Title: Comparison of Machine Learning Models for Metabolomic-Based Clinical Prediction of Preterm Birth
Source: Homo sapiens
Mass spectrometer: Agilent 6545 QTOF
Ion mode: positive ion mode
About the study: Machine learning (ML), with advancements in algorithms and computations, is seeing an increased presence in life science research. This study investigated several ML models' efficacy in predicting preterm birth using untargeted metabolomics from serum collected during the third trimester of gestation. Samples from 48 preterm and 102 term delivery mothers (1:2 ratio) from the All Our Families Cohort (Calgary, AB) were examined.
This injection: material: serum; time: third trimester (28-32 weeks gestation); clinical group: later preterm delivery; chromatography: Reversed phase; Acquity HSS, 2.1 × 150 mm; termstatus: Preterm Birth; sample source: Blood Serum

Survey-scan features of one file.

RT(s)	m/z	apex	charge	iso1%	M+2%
721	489.353	7.1e2	-	-	-
722	509.379	4.7e2	-	-	-
722	459.268	1.9e3	-	-	-
722	226.951	1.6e3	-	-	-
722	140.068	8.7e2	-	-	-
722	475.301	8.7e2	1	28	-
722	421.109	5.3e2	-	-	-
722	460.362	1.2e3	1	26	-
722	327.228	4.9e2	-	-	-
722	273.180	4.7e2	-	-	-
723	326.161	9.5e2	-	-	-
723	90.976	9.2e2	-	-	-
723	575.412	6.1e2	-	-	-
723	243.941	4.5e2	-	-	-
723	537.339	5.2e2	-	-	-
724	508.186	5.4e2	-	-	-
724	507.292	5.0e2	-	-	-
724	485.111	1.8e3	1	44	24
725	531.384	6.3e2	-	-	-
726	487.359	6.9e2	-	-	-
728	443.333	6.6e2	-	-	-
728	399.307	6.3e2	-	-	-
730	124.087	1.2e3	-	-	-
732	329.246	1.7e3	1	24	-
732	373.210	1.3e3	1	27	-
732	460.268	1.2e3	-	-	-
732	441.201	7.6e2	-	-	-
734	314.268	8.2e2	-	-	-
735	352.177	2.7e3	-	-	-
735	311.150	1.1e3	-	-	-
735	354.172	9.5e2	-	-	-
736	115.964	7.5e2	-	-	-
736	353.180	5.4e2	-	-	-
737	111.020	7.8e2	-	-	-
737	92.006	5.0e2	-	-	-
739	520.580	8.1e2	-	-	-
740	490.351	7.8e2	-	-	-
741	305.246	2.5e3	1	22	-
742	429.153	1.0e3	1	35	36
742	140.068	6.9e2	-	-	-
742	417.198	5.0e2	-	-	-
742	349.210	1.1e3	-	-	-
742	365.160	7.6e2	-	-	-
742	508.580	6.3e2	-	-	-
744	118.123	8.6e2	-	-	-
744	141.983	4.8e2	-	-	-
744	126.967	9.1e2	-	-	-
744	85.941	6.8e2	-	-	-
745	186.981	2.2e3	-	-	-
745	142.991	4.6e2	-	-	-
745	98.962	3.0e3	-	-	-
745	381.203	7.9e2	-	-	-
745	576.330	6.9e2	-	-	-
745	100.957	1.3e3	-	-	-
745	139.988	1.2e3	-	-	-
746	140.995	1.3e3	-	-	-
746	637.303	1.1e3	1	35	-
746	654.330	4.5e2	-	-	-
747	145.955	1.4e3	-	-	-
747	114.956	6.3e2	-	-	-
747	99.969	1.7e3	-	-	-
747	101.964	6.4e2	-	-	-
748	548.393	1.1e3	1	30	-
748	525.317	2.3e3	1	26	-
748	405.154	1.3e3	-	-	-
749	568.565	7.3e2	1	50	-
749	341.160	6.6e2	-	-	-
749	281.246	6.1e2	-	-	-
749	463.338	7.5e2	-	-	-
749	489.353	6.0e2	-	-	-
749	407.149	5.2e2	-	-	-
749	140.068	1.4e3	-	-	-
749	557.377	8.5e2	-	-	-
749	303.154	8.3e2	-	-	-
749	473.140	4.7e2	-	-	-
750	535.396	1.8e3	1	28	-
750	90.976	9.3e2	-	-	-
750	353.266	5.4e2	-	-	-
750	340.165	1.1e3	-	-	-
750	524.602	7.0e2	-	-	-
750	509.380	1.0e3	-	-	-
751	487.338	5.5e2	-	-	-
751	531.362	4.9e2	-	-	-
752	381.203	1.3e3	1	26	42
755	85.941	5.9e2	-	-	-
755	127.072	5.3e2	-	-	-
756	548.611	7.1e2	-	-	-
756	243.884	1.2e3	-	-	-
756	376.317	7.8e2	-	-	-
757	284.910	8.3e2	-	-	-
757	535.396	4.4e2	-	-	-
758	350.211	9.1e2	-	-	-
759	245.879	5.2e2	-	-	-
761	536.611	6.5e2	-	-	-
761	412.320	5.0e2	-	-	-
763	502.350	5.7e2	-	-	-
764	363.182	3.0e3	1	19	32
764	157.083	5.0e2	-	-	-
764	123.092	1.2e3	-	-	-
764	561.411	4.8e2	-	-	-
765	574.408	4.7e2	-	-	-
767	408.307	4.6e2	-	-	-
770	502.387	5.3e2	-	-	-
773	469.387	7.6e2	-	-	-
773	521.418	4.6e2	-	-	-
776	582.205	4.7e2	-	-	-
776	584.487	4.9e2	-	-	-
777	542.384	6.6e2	-	-	-
777	605.375	5.9e2	-	-	-
777	613.367	4.5e2	-	-	-
777	491.369	3.1e3	1	28	-
777	583.393	2.3e3	1	30	-
777	513.351	1.7e3	1	28	-
777	591.385	1.6e3	1	33	-
777	519.307	8.5e2	-	-	-
777	541.384	6.6e2	-	-	-
777	535.333	5.2e2	-	-	-
778	158.964	2.7e3	-	-	-
778	437.192	1.5e3	-	-	-
778	489.354	9.0e2	-	-	-
778	537.411	8.8e2	-	-	-
778	659.376	5.0e2	-	-	-
778	543.398	4.7e2	-	-	-
778	559.394	6.2e2	-	-	-
778	511.335	4.8e2	-	-	-
778	607.390	1.6e3	1	26	-
778	401.136	8.1e2	-	-	-
778	493.324	7.2e2	-	-	-
778	301.211	6.6e2	-	-	-
778	441.296	4.6e2	-	-	-
779	449.140	8.4e2	-	-	-
779	279.229	5.3e2	-	-	-
779	515.369	9.2e2	1	38	-
779	430.912	5.1e2	-	-	-
779	140.068	1.2e3	-	-	-
779	517.128	5.9e2	-	-	-
779	379.915	5.4e2	-	-	-
780	107.966	1.6e3	-	-	-
780	294.938	5.4e2	-	-	-
781	243.941	1.7e3	-	-	-
781	447.903	4.5e2	-	-	-
782	395.219	3.2e3	1	19	37
782	406.328	3.0e3	1	23	-
783	514.445	4.5e2	-	-	-
784	429.404	5.3e2	-	-	-
784	243.883	4.4e2	-	-	-
787	140.068	1.0e3	-	-	-
787	615.458	5.0e2	-	-	-
787	339.181	1.2e3	-	-	-
787	513.351	9.0e2	-	-	-
788	585.409	1.9e3	1	28	-
788	607.390	5.7e2	-	-	-
788	407.169	6.0e2	-	-	-
789	382.204	1.5e3	1	22	-
791	388.211	4.5e2	-	-	-
797	122.097	5.2e2	-	-	-
800	409.234	4.5e2	-	-	-
808	409.235	9.3e2	-	-	-
822	269.208	4.8e2	-	-	-
824	145.985	4.9e2	-	-	-
828	365.135	1.4e3	-	-	-
833	286.906	5.4e2	-	-	-
836	494.564	5.9e2	-	-	-
837	103.956	2.3e3	-	-	-
840	245.879	9.0e2	-	-	-
843	460.268	1.2e3	-	-	-
844	388.211	5.9e2	-	-	-
844	427.245	5.9e2	-	-	-
844	640.549	4.6e2	-	-	-
844	617.473	1.5e3	1	31	-
844	519.400	1.2e3	-	-	-
844	450.211	7.3e2	-	-	-
844	542.476	6.4e2	-	-	-
845	382.224	1.0e3	-	-	-
845	341.198	9.2e2	-	-	-
854	337.103	5.6e2	-	-	-
863	413.265	5.6e2	-	-	-
864	269.208	4.7e2	-	-	-
866	105.953	1.0e3	-	-	-
868	145.985	4.8e2	-	-	-
868	393.296	8.8e2	-	-	-
869	306.894	4.4e2	-	-	-
872	629.232	5.8e2	-	-	-
873	299.138	7.4e2	-	-	-
873	584.261	6.7e2	-	-	-
873	523.599	4.6e2	-	-	-
874	641.188	4.6e2	-	-	-
877	124.087	9.6e2	-	-	-
878	388.210	4.5e2	-	-	-
881	116.972	6.1e2	-	-	-
882	188.978	1.0e3	-	-	-
882	147.952	7.4e2	-	-	-
882	86.941	5.2e2	-	-	-
882	75.945	7.3e2	-	-	-
882	125.972	7.2e2	-	-	-
883	118.086	5.2e2	-	-	-
883	101.964	1.9e3	-	-	-
883	97.953	4.9e2	-	-	-
884	162.945	1.3e3	-	-	-
884	70.495	6.9e2	-	-	-
